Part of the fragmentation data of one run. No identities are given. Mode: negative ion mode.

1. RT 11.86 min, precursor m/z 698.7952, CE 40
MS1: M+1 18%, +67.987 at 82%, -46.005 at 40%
mz = [142.0167, 239.2043, 300.9796, 429.4417];
intensity = [310, 360, 999, 338];

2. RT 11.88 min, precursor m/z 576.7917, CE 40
mz = [118.9664, 136.9327, 146.9603, 164.9265, 174.9554, 294.8849, 300.9674, 301.0094, 304.9140, 372.9016];
intensity = [53, 65, 523, 163, 999, 130, 53, 76, 863, 124];

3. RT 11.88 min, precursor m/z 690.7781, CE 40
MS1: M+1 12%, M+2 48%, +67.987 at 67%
mz = [57.9906, 79.0526, 100.9224, 113.1056, 137.9599, 255.1034, 300.9791, 302.7565, 648.4003, 672.3934];
intensity = [362, 406, 421, 399, 427, 487, 999, 420, 455, 451];

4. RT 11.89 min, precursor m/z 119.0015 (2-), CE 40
mz = [64.2128, 90.9709, 92.4343, 104.9859, 122.1799, 186.2884, 220.1474, 221.6286, 221.6516, 221.6732];
intensity = [145, 427, 156, 999, 141, 143, 232, 152, 328, 223];

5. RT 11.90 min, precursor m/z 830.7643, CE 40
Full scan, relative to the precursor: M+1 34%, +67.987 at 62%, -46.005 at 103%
mz = [79.8780, 200.9196, 216.7638, 216.7897, 300.9816, 613.2724, 710.5762];
intensity = [132, 133, 999, 250, 260, 156, 138];

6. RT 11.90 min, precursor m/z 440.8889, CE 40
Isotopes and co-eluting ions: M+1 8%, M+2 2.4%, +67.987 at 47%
mz = [118.9651, 146.9601, 174.9553, 214.1068, 304.9139];
intensity = [64, 680, 999, 63, 888];

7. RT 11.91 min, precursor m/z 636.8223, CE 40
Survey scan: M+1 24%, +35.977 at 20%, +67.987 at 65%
mz = [99.9439, 111.1449, 301.0023, 452.4821, 501.9171, 521.7959];
intensity = [342, 280, 999, 320, 338, 303];

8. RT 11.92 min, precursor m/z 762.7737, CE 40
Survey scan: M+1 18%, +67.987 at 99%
mz = [80.9029, 223.0669, 301.0041, 373.2620, 710.4801];
intensity = [179, 182, 999, 152, 280];

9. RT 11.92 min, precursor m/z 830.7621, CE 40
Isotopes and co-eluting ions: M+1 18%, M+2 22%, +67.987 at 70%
mz = [262.7045, 300.9656, 301.0058, 452.8250, 498.9504, 727.5113];
intensity = [431, 849, 999, 524, 487, 472];

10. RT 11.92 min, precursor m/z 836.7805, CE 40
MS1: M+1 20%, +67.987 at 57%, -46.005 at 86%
mz = [93.8881, 111.8820, 241.0184, 278.2738, 300.9958, 376.8055, 710.5717];
intensity = [151, 137, 146, 145, 999, 146, 230];

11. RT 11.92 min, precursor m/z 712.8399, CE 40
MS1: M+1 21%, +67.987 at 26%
mz = [96.8879, 255.2307, 288.3411, 300.9559, 301.0128, 313.1274, 410.0993];
intensity = [580, 552, 606, 911, 999, 585, 547];

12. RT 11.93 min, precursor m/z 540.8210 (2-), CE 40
mz = [146.9394, 146.9601, 174.9553, 213.5502, 213.5893, 221.6677, 255.2327, 300.9909, 304.9182, 480.3079];
intensity = [207, 518, 999, 498, 445, 185, 503, 251, 202, 392];

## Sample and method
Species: Triticum aestivum
MS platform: Thermo Q Exactive HF-X Orbitrap
This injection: strain: Zhoumai 22; extract: 80% methanol; method: negative polarity, C18; material: grain; cultivar: ZM22; sample source: wheat grains
Title: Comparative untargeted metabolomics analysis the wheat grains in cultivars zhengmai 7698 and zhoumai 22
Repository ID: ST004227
